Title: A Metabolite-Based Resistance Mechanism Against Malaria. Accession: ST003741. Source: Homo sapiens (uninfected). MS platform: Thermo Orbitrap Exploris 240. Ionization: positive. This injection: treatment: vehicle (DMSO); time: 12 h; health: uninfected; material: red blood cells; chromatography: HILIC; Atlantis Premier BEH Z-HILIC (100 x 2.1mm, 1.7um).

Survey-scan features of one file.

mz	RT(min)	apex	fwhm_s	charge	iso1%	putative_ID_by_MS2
458.7693	7.73	1.6e7	10	1	5
374.8080	7.73	1.0e7	10	-	-
376.8061	7.73	3.8e6	10	1	4
546.7262	7.73	1.2e6	9	1	9
122.9243	7.74	4.4e7	8	1	1
131.1177	7.74	5.4e6	4	1	6	1-Piperazineethanol, C6H14N2O [M+H]+
79.9895	7.76	2.2e6	5	1	3
132.1017	7.80	6.7e5	59	-	-
176.1278	7.85	5.4e6	20	1	0	C8H18NO3+
162.1122	7.86	9.8e6	8	1	8	C7H16NO3+
203.2227	7.86	2.7e6	29	1	10	Spermine, C10H26N4 [M+H]+
200.0680	7.86	1.8e6	8	1	7
74.0963	7.91	8.8e6	11	-	-
146.1649	7.91	1.8e6	28	1	8	spermidine, C7H19N3 [M+H]+
144.1017	7.93	9.4e5	15	1	8	C7H14NO2+
74.0963	7.94	8.3e6	5	-	-
229.1543	7.94	1.4e6	13	1	12	C11H21N2O3+
111.0915	7.96	1.4e6	12	-	-	C6H11N2+
74.0963	8.00	9.2e6	7	-	-
192.1227	8.00	6.2e6	7	1	9	C8H18NO4+
230.0785	8.00	1.1e6	9	1	9
241.1543	8.06	1.1e6	30	-	-	C12H21N2O3+
74.0963	8.11	8.6e6	4	-	-
293.0629	8.11	7.6e5	6	1	10
263.0822	8.16	9.7e5	10	1	8
74.0963	8.17	8.9e6	4	1	0
74.0963	8.22	1.1e7	7	1	0
111.0915	8.22	1.3e6	12	-	-	C6H11N2+
176.1278	8.25	1.9e7	7	1	0	C8H18NO3+
74.0963	8.25	1.0e7	4	1	5
177.1312	8.25	1.7e6	7	1	3
118.0860	8.27	6.9e5	32	1	6
162.1122	8.27	6.9e5	5	-	-	C7H16NO3+
651.1445	8.28	7.6e5	3	-	-
713.0656	8.33	1.2e6	6	1	8
711.0686	8.33	1.0e6	6	1	8
64.0156	8.37	1.1e6	3	-	-
80.9476	8.37	6.8e5	3	-	-
64.0156	8.40	4.0e6	4	-	-
111.0914	8.40	1.1e6	8	-	-	C6H11N2+
74.0963	8.42	9.1e6	6	-	-
64.0156	8.43	9.9e6	5	-	-
314.7788	8.43	1.1e6	4	-	-
196.8647	8.43	9.4e5	5	-	-
198.8618	8.43	9.3e5	6	-	-
316.7758	8.43	7.3e5	4	-	-
312.7818	8.43	7.2e5	4	-	-
64.0156	8.45	1.6e7	3	1	3
82.9447	8.45	5.2e6	6	-	-
206.8935	8.45	2.2e6	5	-	-
208.8906	8.45	1.4e6	5	-	-
334.8364	8.45	7.9e5	5	-	-
324.8075	8.45	7.7e5	4	-	-
332.8393	8.45	7.3e5	5	-	-
148.9349	8.45	7.2e5	4	-	-
392.7948	8.45	6.7e5	5	-	-
80.9476	8.47	1.4e7	6	-	-
274.8809	8.47	1.0e6	5	-	-
400.8266	8.47	9.1e5	5	-	-
402.8236	8.47	8.4e5	5	-	-
468.8139	8.47	6.9e5	5	-	-
276.8778	8.47	6.8e5	5	-	-
90.9764	8.48	2.7e7	5	1	0
216.9223	8.48	1.9e7	6	1	2
64.0156	8.48	1.7e7	6	1	2
158.9637	8.48	1.2e7	4	1	2
284.9096	8.48	2.9e6	6	1	3
342.8681	8.48	1.9e6	6	1	3
410.8554	8.48	1.8e6	6	1	6
478.8427	8.48	1.3e6	6	1	8
546.8299	8.48	9.0e5	6	1	10
614.8170	8.48	6.6e5	6	-	-
226.9511	8.50	5.3e7	7	1	3
352.8969	8.50	5.1e6	6	1	4
420.8842	8.50	4.0e6	6	1	5
488.8714	8.50	2.6e6	7	1	9
556.8587	8.50	1.6e6	7	1	8
90.9765	8.51	2.7e7	4	1	0
64.0156	8.51	1.5e7	5	1	3
362.9257	8.51	9.2e6	6	1	6
294.9383	8.51	7.9e6	7	1	5
430.9130	8.51	6.4e6	6	1	7
498.9003	8.51	3.6e6	6	1	10
566.8874	8.51	2.0e6	6	1	11
624.8459	8.51	1.0e6	6	1	13
692.8332	8.51	7.1e5	6	1	14
634.8747	8.53	1.2e6	7	1	12
702.8621	8.53	7.2e5	7	1	11
90.9764	8.54	2.8e7	8	-	-
111.0914	8.59	1.4e6	7	-	-	C6H11N2+
203.2226	8.60	1.3e6	14	1	12	Spermine, C10H26N4 [M+H]+
74.0962	8.62	1.2e7	4	-	-
146.1649	8.62	1.1e6	19	1	7	spermidine, C7H19N3 [M+H]+
74.0963	8.64	1.2e7	4	-	-
74.0963	8.67	1.3e7	5	1	0
111.0914	8.67	1.7e6	5	1	7	C6H11N2+
74.0963	8.71	1.3e7	4	1	0
74.0962	8.76	1.5e7	8	1	4
132.0764	8.77	1.5e6	3	-	-
132.0653	8.77	1.3e6	4	-	-
